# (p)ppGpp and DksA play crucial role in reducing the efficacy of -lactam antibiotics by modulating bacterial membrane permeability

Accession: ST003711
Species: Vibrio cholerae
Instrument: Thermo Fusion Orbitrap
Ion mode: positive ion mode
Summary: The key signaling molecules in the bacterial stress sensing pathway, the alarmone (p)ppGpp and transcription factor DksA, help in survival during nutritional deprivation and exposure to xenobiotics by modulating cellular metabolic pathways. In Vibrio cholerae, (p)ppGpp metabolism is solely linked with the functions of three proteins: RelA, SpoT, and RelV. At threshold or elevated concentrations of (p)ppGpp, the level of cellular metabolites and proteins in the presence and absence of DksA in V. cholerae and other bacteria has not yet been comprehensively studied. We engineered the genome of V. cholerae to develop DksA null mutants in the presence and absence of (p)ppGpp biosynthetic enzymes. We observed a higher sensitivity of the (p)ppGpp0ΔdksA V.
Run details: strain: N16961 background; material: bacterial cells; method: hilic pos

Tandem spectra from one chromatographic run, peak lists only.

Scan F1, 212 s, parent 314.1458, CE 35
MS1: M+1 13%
strong (>30%): 137.0463
weak (<5%): 97.0287 136.0622

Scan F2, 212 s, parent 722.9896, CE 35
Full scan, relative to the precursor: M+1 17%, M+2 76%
strong (>30%): 307.0452 345.0014
medium (5-30%): 112.8959 175.0024 418.9335 651.0411
weak (<5%): 57.9939 74.1053 149.9925 186.8296 344.2732 494.4013 691.6155 718.6204

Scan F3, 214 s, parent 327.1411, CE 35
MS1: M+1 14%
strong (>30%): 59.0608
weak (<5%): 137.0463

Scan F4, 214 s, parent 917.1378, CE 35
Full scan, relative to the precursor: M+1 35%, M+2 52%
strong (>30%): 112.8962 345.0011
medium (5-30%): 307.0452 380.9774
weak (<5%): 95.1167 212.9579 329.0270

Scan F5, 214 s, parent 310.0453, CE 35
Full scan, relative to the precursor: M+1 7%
strong (>30%): 137.0463
medium (5-30%): 58.0089 72.8770 108.9437 144.8922 149.9968 150.0069 178.0437 262.7625

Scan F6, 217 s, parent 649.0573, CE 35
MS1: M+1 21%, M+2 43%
strong (>30%): 112.8962 345.0010
medium (5-30%): 307.0450
weak (<5%): 380.9774

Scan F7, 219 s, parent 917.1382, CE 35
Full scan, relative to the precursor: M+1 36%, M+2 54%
strong (>30%): 112.8962 345.0010
medium (5-30%): 307.0457 380.9781
weak (<5%): 128.1667 186.8044 212.9582 257.3004 398.3887 617.1840 632.9317

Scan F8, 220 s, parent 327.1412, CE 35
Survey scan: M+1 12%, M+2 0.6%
strong (>30%): 59.0608
weak (<5%): 137.0462

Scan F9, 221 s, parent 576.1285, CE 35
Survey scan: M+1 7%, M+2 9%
strong (>30%): 307.0450 308.0483
medium (5-30%): 175.0022
weak (<5%): 176.0062

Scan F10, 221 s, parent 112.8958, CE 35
strong (>30%): 53.4734 63.6383 70.6580 88.7582 98.2609 100.8406 106.6167 112.8960

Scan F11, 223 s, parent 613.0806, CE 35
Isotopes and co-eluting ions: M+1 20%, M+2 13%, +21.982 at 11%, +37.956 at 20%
strong (>30%): 345.0010
medium (5-30%): 212.9582
weak (<5%): 50.0500 65.0893 67.9586 112.8960 117.0482 130.0972 206.1990 243.1651 344.9770

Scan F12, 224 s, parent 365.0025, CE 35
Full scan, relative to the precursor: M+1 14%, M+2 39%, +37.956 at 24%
strong (>30%): 96.9223 307.0448 329.0268
medium (5-30%): 111.9757 114.1167 143.9645 154.0134 175.0015 182.1459 305.2741

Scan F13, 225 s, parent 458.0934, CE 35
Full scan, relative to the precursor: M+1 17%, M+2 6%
strong (>30%): 190.0132 307.0455
medium (5-30%): 445.1465
weak (<5%): 105.1109 161.8154 222.2330 368.7725

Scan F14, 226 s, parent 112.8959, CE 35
strong (>30%): 112.8962
medium (5-30%): 83.0235 88.1042

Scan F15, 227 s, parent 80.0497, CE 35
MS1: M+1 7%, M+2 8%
strong (>30%): 80.0499
medium (5-30%): 53.0389

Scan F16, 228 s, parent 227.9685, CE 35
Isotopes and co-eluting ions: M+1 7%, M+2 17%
strong (>30%): 58.0114 90.1167 91.0947 107.9504 144.1776

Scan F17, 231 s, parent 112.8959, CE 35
strong (>30%): 112.8963
medium (5-30%): 53.0536 67.0716 94.8679 95.0245

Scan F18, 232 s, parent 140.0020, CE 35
strong (>30%): 51.9364 55.8560 61.7340 68.4377 69.0337 92.6137 102.6790 103.1175 115.5626 125.4372

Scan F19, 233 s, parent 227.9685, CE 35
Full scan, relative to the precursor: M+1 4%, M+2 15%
strong (>30%): 108.1179 114.9153 117.1134 124.9511

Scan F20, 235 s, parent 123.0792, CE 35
strong (>30%): 66.0073 76.0092 80.0497 82.0527

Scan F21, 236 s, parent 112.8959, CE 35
strong (>30%): 112.8962
medium (5-30%): 68.0073 73.9173 94.9221

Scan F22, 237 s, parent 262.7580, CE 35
strong (>30%): 112.8962 114.8934
medium (5-30%): 50.9058 59.0493 87.8736 124.0836 130.1107 176.9485 189.9866 195.1500 203.2239 213.8547 252.7487 253.0941

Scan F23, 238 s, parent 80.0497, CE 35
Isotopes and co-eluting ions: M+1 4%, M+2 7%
strong (>30%): 80.0499
medium (5-30%): 53.0389

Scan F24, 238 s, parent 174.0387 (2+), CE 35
strong (>30%): 174.0392
medium (5-30%): 52.9172 53.5839 53.5856 56.2026 60.7308 63.6483 70.5475 88.5160 92.4795 100.0760 157.5197 176.7795 238.5259

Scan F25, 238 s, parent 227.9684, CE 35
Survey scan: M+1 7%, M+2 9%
strong (>30%): 59.7993 62.1018 62.5261 70.3347 84.0810 128.3433 135.0386 159.3145 197.5174

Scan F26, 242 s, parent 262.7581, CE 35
strong (>30%): 112.8962 114.8934
medium (5-30%): 57.0701 59.0494

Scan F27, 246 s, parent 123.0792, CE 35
strong (>30%): 51.6084 52.8470 59.2736 65.4390 66.7220 80.0498 82.0528

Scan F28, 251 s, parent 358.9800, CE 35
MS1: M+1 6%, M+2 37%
strong (>30%): 88.0220 116.0533 358.9809
medium (5-30%): 59.9905 69.0078 103.1362 114.8935 133.9318 193.7747 196.1452 229.9735

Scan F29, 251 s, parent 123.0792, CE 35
strong (>30%): 56.0535 77.0038 80.0498 82.0528

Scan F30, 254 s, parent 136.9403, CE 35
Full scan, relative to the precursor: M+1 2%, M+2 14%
strong (>30%): 55.0293 81.0703 110.0353 119.0355
medium (5-30%): 50.9675 130.8818

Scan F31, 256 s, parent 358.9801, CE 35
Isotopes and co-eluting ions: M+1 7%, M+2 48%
strong (>30%): 88.0220 116.0533 358.9809
medium (5-30%): 112.8960 114.8934 137.9941 144.9023 163.0972 163.9015 165.9652 182.7828 229.9734 252.2701 257.7595 276.0834 342.8940

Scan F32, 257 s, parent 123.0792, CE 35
strong (>30%): 80.0497 82.0528
medium (5-30%): 62.9840

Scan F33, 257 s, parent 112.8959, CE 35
strong (>30%): 95.0244 112.8961
medium (5-30%): 69.0451 109.9070

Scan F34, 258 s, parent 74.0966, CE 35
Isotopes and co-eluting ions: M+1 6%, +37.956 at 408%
strong (>30%): 74.0968
weak (<5%): 54.8357 55.3929 59.3068 60.3823 60.4246 62.1389 68.9043 71.1822 72.0059 72.3123

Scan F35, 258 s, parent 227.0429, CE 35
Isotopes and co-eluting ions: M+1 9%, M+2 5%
strong (>30%): 66.0467 69.0702 84.0811 149.9745 149.9909 150.0005 161.9081 187.8085 208.8182 210.0390

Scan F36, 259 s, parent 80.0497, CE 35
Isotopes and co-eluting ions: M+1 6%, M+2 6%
strong (>30%): 80.0499
medium (5-30%): 53.0389

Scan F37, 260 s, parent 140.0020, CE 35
strong (>30%): 67.8793 69.0338 107.8893 118.0904

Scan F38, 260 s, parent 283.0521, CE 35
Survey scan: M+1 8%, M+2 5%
strong (>30%): 50.9012 57.0483 273.8457 281.0207

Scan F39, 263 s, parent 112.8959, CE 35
strong (>30%): 95.0243 112.8962
medium (5-30%): 64.9163 67.0291 69.0449

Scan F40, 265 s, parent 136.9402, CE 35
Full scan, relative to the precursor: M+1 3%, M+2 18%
strong (>30%): 81.0701 94.0402 110.0351 119.0355
